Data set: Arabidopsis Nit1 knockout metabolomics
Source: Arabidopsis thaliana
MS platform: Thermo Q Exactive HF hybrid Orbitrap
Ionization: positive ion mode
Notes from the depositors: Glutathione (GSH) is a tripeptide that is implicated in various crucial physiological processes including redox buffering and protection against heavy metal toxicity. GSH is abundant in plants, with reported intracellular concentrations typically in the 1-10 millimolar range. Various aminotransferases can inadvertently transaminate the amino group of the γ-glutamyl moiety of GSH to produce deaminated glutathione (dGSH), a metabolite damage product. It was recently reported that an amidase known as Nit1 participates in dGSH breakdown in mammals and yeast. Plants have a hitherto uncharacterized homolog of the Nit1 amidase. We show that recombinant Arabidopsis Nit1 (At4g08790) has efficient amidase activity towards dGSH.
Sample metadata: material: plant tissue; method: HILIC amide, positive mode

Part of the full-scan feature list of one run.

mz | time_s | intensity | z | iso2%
119.1068 | 151 | 1.9e6 | - | -
369.1912 | 151 | 1.8e6 | 1 | -
303.1272 | 151 | 1.7e6 | - | -
322.1864 | 151 | 1.7e6 | 1 | -
328.0667 | 151 | 1.6e6 | 1 | -
280.1394 | 151 | 1.5e6 | - | -
123.0442 | 151 | 1.5e6 | - | -
161.0446 | 151 | 1.5e6 | - | -
306.0646 | 151 | 1.2e6 | - | -
136.0619 | 151 | 1.2e6 | - | -
160.0758 | 151 | 1.1e6 | - | -
138.0551 | 151 | 1.0e6 | - | -
105.0337 | 151 | 8.6e5 | - | -
128.0707 | 151 | 8.2e5 | - | -
112.0394 | 151 | 1.9e6 | - | -
268.1394 | 151 | 8.3e5 | - | -
144.9824 | 153 | 7.4e6 | - | -
180.0868 | 153 | 5.8e6 | 1 | -
285.0973 | 153 | 3.3e6 | 1 | -
221.1175 | 153 | 2.1e6 | - | -
145.0497 | 153 | 1.8e6 | 1 | -
403.3616 | 153 | 1.8e6 | 1 | -
85.0285 | 153 | 1.5e6 | - | -
275.0765 | 153 | 1.4e6 | 1 | -
92.0370 | 153 | 1.4e6 | - | -
125.0963 | 153 | 8.3e5 | - | -
292.1031 | 153 | 7.5e6 | 1 | -
128.1435 | 153 | 6.9e6 | 1 | -
183.1382 | 153 | 2.4e6 | 1 | -
234.1339 | 153 | 2.4e6 | 1 | -
132.1020 | 153 | 2.1e6 | - | -
113.0235 | 153 | 1.8e6 | - | -
167.1068 | 153 | 1.6e6 | 1 | -
165.1276 | 154 | 4.6e6 | 1 | -
107.0857 | 154 | 2.5e6 | 1 | -
147.1169 | 154 | 1.9e6 | 1 | -
123.0806 | 154 | 1.8e6 | - | -
203.1579 | 154 | 1.5e6 | - | -
121.1013 | 154 | 1.2e6 | - | -
310.2016 | 154 | 1.0e6 | 1 | -
387.2018 | 154 | 3.9e6 | - | -
189.1276 | 154 | 3.5e6 | - | -
149.0963 | 154 | 1.9e6 | 1 | -
425.1577 | 154 | 1.5e6 | 1 | -
179.1432 | 154 | 1.2e6 | - | -
266.2442 | 155 | 3.6e6 | 1 | -
458.2179 | 155 | 1.1e6 | - | -
406.2338 | 155 | 1.1e6 | - | -
146.1177 | 155 | 4.6e6 | 1 | -
161.1109 | 155 | 1.8e6 | - | -
375.3302 | 156 | 2.2e6 | - | -
298.0562 | 156 | 1.2e6 | - | -
342.2128 | 156 | 1.2e6 | - | -
808.3031 | 156 | 9.5e5 | 1 | -
449.1448 | 156 | 8.1e5 | - | -
237.1125 | 156 | 6.8e6 | 1 | -
371.2070 | 156 | 6.7e6 | 1 | 3
133.1013 | 156 | 5.2e6 | - | -
359.1706 | 156 | 3.8e6 | 1 | -
137.0963 | 156 | 3.4e6 | 1 | -
190.1077 | 156 | 1.2e6 | - | -
305.1500 | 156 | 1.2e6 | - | -
376.1971 | 156 | 1.2e6 | - | -
175.1484 | 156 | 9.1e5 | - | -
149.1327 | 156 | 8.1e5 | - | -
139.1232 | 157 | 8.5e5 | - | -
224.1285 | 157 | 8.2e5 | - | -
209.1539 | 158 | 6.5e6 | 1 | -
116.0708 | 158 | 2.9e6 | - | -
535.1816 | 158 | 1.5e6 | - | -
366.2128 | 158 | 1.4e6 | 1 | -
319.1503 | 158 | 1.0e6 | - | -
81.0336 | 158 | 1.4e6 | - | -
284.1860 | 158 | 1.3e6 | 1 | -
176.1470 | 159 | 4.3e6 | 1 | -
103.0577 | 159 | 3.9e6 | - | -
170.0814 | 159 | 2.7e6 | 1 | -
288.1446 | 159 | 2.7e6 | 1 | -
207.0767 | 159 | 2.0e6 | - | -
284.1132 | 159 | 1.7e6 | 1 | -
442.1714 | 159 | 1.5e6 | 1 | -
205.1226 | 159 | 1.1e6 | 1 | -
262.0714 | 159 | 1.1e6 | - | -
188.0920 | 159 | 9.0e5 | - | -
401.1559 | 159 | 8.1e5 | - | -
83.0605 | 161 | 9.4e5 | - | -
123.0918 | 161 | 1.8e6 | 1 | -
132.1021 | 161 | 1.5e6 | - | -
98.0602 | 161 | 9.1e5 | - | -
135.0918 | 162 | 1.6e6 | 1 | -
283.1214 | 162 | 1.0e6 | - | -
146.0813 | 162 | 1.0e6 | - | -
306.1551 | 162 | 8.6e5 | 1 | -
299.0532 | 162 | 5.9e6 | 1 | 8
180.0869 | 162 | 5.6e6 | - | -
103.0578 | 162 | 5.1e6 | 1 | 5
283.0792 | 162 | 2.4e6 | 1 | -
197.1175 | 162 | 2.3e6 | - | -
341.1713 | 162 | 2.2e6 | 1 | -
114.0552 | 162 | 1.5e6 | - | -
204.1598 | 162 | 1.4e6 | - | -
69.5293 | 162 | 1.1e6 | - | -
121.0684 | 162 | 9.0e5 | - | -
137.0599 | 162 | 8.9e5 | - | -
132.0657 | 163 | 1.8e6 | 1 | -
152.1072 | 164 | 9.7e5 | - | -
80.1342 | 164 | 2.7e6 | - | -
352.1509 | 165 | 6.5e6 | 1 | 3
387.2019 | 165 | 6.1e6 | 1 | -
173.0712 | 165 | 1.3e6 | - | -
162.1313 | 165 | 1.6e6 | - | -
266.1603 | 165 | 2.0e6 | 1 | -
88.1122 | 166 | 6.8e6 | 1 | -
418.2078 | 167 | 7.3e6 | 1 | 4
130.0501 | 167 | 6.5e6 | - | -
170.1178 | 167 | 5.9e6 | 1 | -
223.1332 | 167 | 4.9e6 | 1 | -
381.1146 | 167 | 3.7e6 | 1 | -
346.0774 | 167 | 3.3e6 | 1 | -
192.0505 | 167 | 3.2e6 | 1 | -
280.1031 | 167 | 2.3e6 | 1 | -
282.1551 | 167 | 1.9e6 | 1 | -
196.0642 | 167 | 1.8e6 | - | -
328.0668 | 167 | 1.4e6 | 1 | -
139.9149 | 167 | 1.3e6 | - | -
183.0655 | 167 | 1.2e6 | - | -
385.1862 | 167 | 1.2e6 | 1 | -
239.1281 | 167 | 1.1e6 | - | -
221.1176 | 167 | 1.1e6 | 1 | -
178.0899 | 167 | 9.7e5 | - | -
160.0759 | 167 | 8.9e5 | - | -
457.2341 | 167 | 8.6e5 | - | -
141.0660 | 167 | 8.3e5 | - | -
156.1385 | 167 | 2.0e6 | 1 | -
92.0370 | 167 | 1.4e6 | - | -
296.1708 | 167 | 1.3e6 | - | -
118.1228 | 168 | 3.1e6 | 1 | -
114.1279 | 168 | 2.3e6 | - | -
322.1866 | 169 | 1.2e6 | - | -
292.1031 | 169 | 5.3e6 | 1 | -
114.1279 | 169 | 3.9e6 | 1 | -
132.1385 | 169 | 2.1e6 | - | -
275.0766 | 169 | 9.4e5 | - | -
245.0660 | 169 | 8.1e5 | - | -
109.0762 | 170 | 1.6e6 | - | -
204.1134 | 170 | 1.3e6 | - | -
158.0272 | 171 | 5.0e6 | 1 | 5
277.1551 | 171 | 3.2e6 | 1 | -
100.0758 | 171 | 7.6e6 | - | -
141.0006 | 171 | 1.8e6 | - | -
97.0762 | 171 | 9.4e5 | - | -
142.0977 | 173 | 2.0e6 | - | -
347.0615 | 173 | 9.8e5 | - | -
281.1599 | 173 | 8.1e5 | - | -
111.0918 | 173 | 4.9e6 | 1 | -
298.1865 | 173 | 1.6e6 | - | -
181.0861 | 173 | 1.1e6 | - | -
113.0347 | 173 | 1.1e6 | - | -
225.0966 | 174 | 1.3e6 | - | -
207.0506 | 174 | 1.1e6 | - | -
130.1228 | 174 | 2.4e6 | - | -
432.1870 | 175 | 7.2e6 | 1 | -
147.0442 | 175 | 7.1e6 | 1 | -
119.0493 | 175 | 4.8e6 | 1 | -
310.1500 | 175 | 4.2e6 | 1 | -
91.0544 | 175 | 3.8e6 | 1 | -
364.0879 | 175 | 3.1e6 | - | -
795.2327 | 175 | 2.6e6 | 1 | 8
219.1129 | 175 | 2.6e6 | 1 | -
200.0920 | 175 | 2.0e6 | - | -
242.1028 | 175 | 2.0e6 | - | -
101.0368 | 175 | 2.0e6 | - | -
192.0421 | 175 | 2.0e6 | - | -
790.2772 | 175 | 1.9e6 | 1 | -
97.0286 | 175 | 1.8e6 | - | -
190.1077 | 175 | 1.7e6 | - | -
84.0445 | 175 | 1.6e6 | - | -
265.1076 | 175 | 1.6e6 | - | -
124.0871 | 175 | 1.4e6 | - | -
366.2127 | 175 | 1.4e6 | - | -
179.0705 | 175 | 1.4e6 | - | -
568.2399 | 175 | 1.4e6 | 1 | -
193.0497 | 175 | 1.3e6 | - | -
224.0681 | 175 | 1.3e6 | - | -
101.0389 | 175 | 1.3e6 | - | -
226.0740 | 175 | 1.2e6 | - | -
325.1077 | 175 | 1.1e6 | - | -
205.0864 | 175 | 1.0e6 | - | -
149.0236 | 175 | 1.0e6 | - | -
293.1234 | 175 | 9.8e5 | - | -
202.0861 | 175 | 9.3e5 | - | -
811.2060 | 175 | 9.2e5 | 1 | -
221.0052 | 175 | 9.2e5 | - | -
182.0814 | 175 | 8.1e5 | - | -
118.1228 | 177 | 1.0e6 | - | -
194.1178 | 178 | 2.4e6 | - | -
129.1024 | 178 | 2.1e6 | - | -
406.2443 | 178 | 4.0e6 | 1 | -
191.1432 | 178 | 3.2e6 | 1 | -
113.0347 | 178 | 2.4e6 | - | -
176.0379 | 178 | 1.7e6 | - | -
227.1643 | 178 | 1.6e6 | 1 | -
289.0558 | 178 | 1.5e6 | - | -
371.2071 | 178 | 1.2e6 | - | -
114.0552 | 178 | 1.2e6 | - | -
538.2290 | 179 | 3.9e6 | 1 | -
155.1181 | 179 | 9.4e5 | - | -
342.2126 | 179 | 8.3e5 | - | -
101.1075 | 179 | 9.5e5 | - | -
135.1169 | 179 | 3.6e6 | - | -
117.0734 | 180 | 2.4e6 | - | -
225.0893 | 180 | 1.1e6 | - | -
134.1000 | 180 | 8.9e5 | - | -
60.0811 | 180 | 4.6e6 | - | -
95.0605 | 180 | 3.3e6 | - | -
141.0409 | 181 | 1.6e6 | - | -
143.0817 | 181 | 1.1e6 | - | -
192.0693 | 181 | 1.1e6 | - | -
197.1174 | 181 | 1.1e6 | - | -
161.0923 | 181 | 8.1e5 | - | -
149.0963 | 182 | 6.1e6 | - | -
119.0857 | 182 | 2.5e6 | - | -
136.1204 | 182 | 8.9e5 | - | -
204.1136 | 183 | 1.6e6 | 1 | -
100.0758 | 183 | 7.1e6 | - | -
163.1119 | 183 | 4.9e6 | 1 | -
161.1327 | 183 | 4.9e6 | - | -
189.1277 | 183 | 4.8e6 | 1 | -
425.1577 | 183 | 3.2e6 | 1 | 9
123.0806 | 183 | 2.8e6 | - | -
97.0762 | 183 | 2.2e6 | - | -
179.1433 | 183 | 2.1e6 | - | -
124.0871 | 183 | 2.0e6 | - | -
563.2971 | 183 | 1.9e6 | - | -
432.2598 | 183 | 1.9e6 | - | -
165.1276 | 183 | 1.4e6 | 1 | -
296.1708 | 183 | 1.2e6 | - | -
151.0755 | 183 | 1.2e6 | - | -
445.2552 | 183 | 1.2e6 | 1 | -
139.9149 | 183 | 1.1e6 | - | -
114.0915 | 183 | 1.1e6 | - | -
563.2248 | 183 | 1.1e6 | - | -
147.1170 | 183 | 1.0e6 | - | -
107.0857 | 183 | 1.0e6 | - | -
121.1014 | 183 | 9.7e5 | - | -
369.1914 | 183 | 8.9e5 | - | -
409.1839 | 183 | 8.9e5 | - | -
128.1071 | 183 | 1.2e6 | - | -
180.1022 | 184 | 1.1e6 | - | -
279.2593 | 185 | 2.0e6 | - | -
103.5335 | 185 | 8.3e5 | - | -
105.4168 | 185 | 4.2e6 | - | -
103.8159 | 185 | 4.2e6 | - | -
104.3991 | 185 | 4.1e6 | - | -
102.8209 | 185 | 4.1e6 | - | -
416.4235 | 185 | 2.8e6 | - | -
416.4427 | 185 | 2.5e6 | - | -
67.5492 | 185 | 1.1e6 | - | -
104.6854 | 185 | 8.1e5 | - | -
416.4331 | 186 | 5.3e6 | - | -
103.8146 | 186 | 2.7e6 | - | -
104.4006 | 186 | 2.6e6 | - | -
141.0007 | 186 | 1.6e6 | - | -
103.2203 | 186 | 8.8e5 | - | -
104.1138 | 187 | 5.5e6 | - | -
104.0868 | 187 | 5.0e6 | - | -
104.1150 | 187 | 4.9e6 | - | -
104.1169 | 187 | 4.2e6 | - | -
104.0980 | 187 | 3.6e6 | - | -
108.1321 | 187 | 1.7e6 | - | -
92.0370 | 188 | 1.5e6 | - | -
278.1239 | 188 | 9.8e5 | - | -
310.1500 | 188 | 2.4e6 | - | -
102.1027 | 188 | 1.7e6 | - | -
104.1275 | 189 | 2.7e6 | - | -
133.0796 | 189 | 1.0e6 | - | -
85.0285 | 190 | 4.0e6 | - | -
241.1430 | 190 | 2.3e6 | - | -
124.0871 | 190 | 1.6e6 | - | -
381.1145 | 190 | 1.6e6 | - | -
506.2788 | 190 | 1.3e6 | - | -
346.0774 | 190 | 1.2e6 | - | -
296.1709 | 190 | 1.1e6 | - | -
224.0768 | 190 | 1.1e6 | - | -
426.1763 | 190 | 8.7e5 | - | -
293.1235 | 190 | 8.1e5 | - | -
86.0966 | 190 | 5.1e6 | 1 | -
97.0285 | 191 | 3.2e6 | - | -
144.1134 | 191 | 1.0e6 | - | -
175.0604 | 192 | 5.8e6 | 1 | 4
268.2639 | 192 | 2.1e6 | - | -
208.1368 | 192 | 2.0e6 | - | -
373.1286 | 192 | 1.5e6 | - | -
210.0974 | 192 | 1.5e6 | - | -
180.0869 | 192 | 2.7e6 | - | -
145.0497 | 192 | 7.6e6 | - | -
85.0286 | 192 | 7.4e6 | - | -
163.0603 | 192 | 4.2e6 | 1 | -
99.0918 | 192 | 4.1e6 | 1 | -
104.1038 | 192 | 1.6e6 | - | -
97.0286 | 193 | 4.0e6 | 1 | -
127.0391 | 193 | 3.9e6 | 1 | 3
95.0857 | 193 | 3.7e6 | 1 | -
261.0739 | 193 | 2.3e6 | - | -
223.1331 | 193 | 2.0e6 | - | -
165.1276 | 193 | 1.7e6 | - | -
198.0877 | 193 | 1.7e6 | - | -
245.1000 | 193 | 1.7e6 | - | -
119.0527 | 193 | 1.6e6 | - | -
172.0606 | 193 | 1.4e6 | - | -
242.0873 | 193 | 1.3e6 | - | -
123.0806 | 193 | 1.2e6 | - | -
99.0806 | 193 | 1.0e6 | - | -
179.1433 | 193 | 1.0e6 | - | -
412.1213 | 193 | 8.3e5 | - | -
114.1028 | 194 | 1.5e6 | - | -
145.0497 | 195 | 6.6e6 | 1 | -
88.0758 | 195 | 3.3e6 | - | -
193.0863 | 195 | 1.4e6 | - | -
340.0524 | 195 | 1.2e6 | - | -
369.1913 | 195 | 1.2e6 | 1 | -
170.0813 | 195 | 8.7e5 | - | -
369.1186 | 195 | 6.8e6 | 1 | 4
418.2077 | 195 | 2.8e6 | 1 | -
486.2339 | 195 | 2.6e6 | 1 | -
174.1028 | 195 | 2.5e6 | - | -
486.3068 | 195 | 2.1e6 | 1 | -
241.1485 | 195 | 2.0e6 | - | -
176.0379 | 195 | 1.8e6 | - | -
204.0870 | 195 | 1.5e6 | - | -
319.2231 | 195 | 1.4e6 | - | -
83.0856 | 195 | 1.2e6 | - | -
85.0286 | 195 | 6.6e6 | - | -
196.0972 | 195 | 1.4e6 | - | -
142.0501 | 195 | 1.0e6 | - | -
133.0319 | 196 | 6.8e6 | 1 | 4
191.1432 | 196 | 3.1e6 | 1 | -
83.0605 | 196 | 2.7e6 | - | -
109.0286 | 196 | 1.2e6 | - | -
371.2070 | 196 | 1.1e6 | - | -
130.0653 | 196 | 1.1e6 | - | -
200.0919 | 196 | 1.1e6 | - | -
286.2746 | 196 | 1.2e6 | - | -
69.0449 | 198 | 3.3e6 | - | -
220.1309 | 198 | 3.1e6 | - | -
220.1083 | 198 | 2.2e6 | - | -
220.0576 | 198 | 8.5e5 | - | -
171.1493 | 199 | 1.0e6 | - | -
89.0421 | 199 | 9.3e5 | - | -
90.0551 | 200 | 1.3e6 | - | -
106.0687 | 200 | 8.6e5 | - | -
202.1076 | 200 | 6.3e6 | 1 | -
184.0972 | 200 | 2.3e6 | - | -
129.1024 | 200 | 6.5e6 | 1 | -
406.2443 | 200 | 5.3e6 | 1 | -
227.1643 | 200 | 2.5e6 | - | -
91.0544 | 200 | 2.2e6 | - | -
221.1161 | 200 | 1.9e6 | - | -
116.0708 | 200 | 9.4e5 | - | -
386.1213 | 201 | 7.0e6 | - | -
175.0392 | 201 | 5.1e6 | - | -
409.1111 | 201 | 4.5e6 | 1 | -
432.1870 | 201 | 4.0e6 | 1 | -
364.0879 | 201 | 3.9e6 | - | -
147.0443 | 201 | 3.3e6 | 1 | -
782.5693 | 201 | 2.0e6 | 1 | -
139.0756 | 201 | 1.9e6 | - | -
119.0493 | 201 | 1.6e6 | - | -
150.0586 | 201 | 1.4e6 | - | -
85.0762 | 201 | 1.3e6 | - | -
347.0614 | 201 | 1.2e6 | - | -
192.0420 | 201 | 9.6e5 | - | -
224.0679 | 201 | 8.8e5 | - | -
93.0700 | 201 | 8.7e5 | - | -
242.1029 | 201 | 8.6e5 | - | -
795.2323 | 201 | 1.2e6 | - | -
145.0497 | 202 | 1.8e6 | - | -
203.1391 | 202 | 1.1e6 | - | -
118.0653 | 203 | 2.1e6 | - | -
194.1214 | 203 | 1.3e6 | - | -
372.1295 | 203 | 1.1e6 | - | -
86.0602 | 203 | 1.0e6 | - | -
232.1197 | 203 | 1.5e6 | - | -
133.0319 | 204 | 1.4e6 | - | -
100.0758 | 205 | 6.9e6 | - | -
95.0857 | 206 | 6.0e6 | 1 | -
232.0277 | 206 | 5.8e6 | 1 | 4
104.0708 | 206 | 2.9e6 | - | -
174.0763 | 206 | 2.4e6 | - | -
165.1277 | 206 | 1.4e6 | - | -
162.0763 | 206 | 9.8e5 | - | -
189.1276 | 207 | 7.4e6 | 1 | -
135.1170 | 207 | 6.5e6 | 1 | -
146.0636 | 207 | 5.4e6 | - | -
149.0963 | 207 | 5.2e6 | 1 | -
328.1970 | 207 | 4.5e6 | - | -
445.2550 | 207 | 4.1e6 | 1 | -
163.1119 | 207 | 4.1e6 | 1 | -
161.1326 | 207 | 3.9e6 | 1 | -
139.0504 | 207 | 3.2e6 | 1 | -
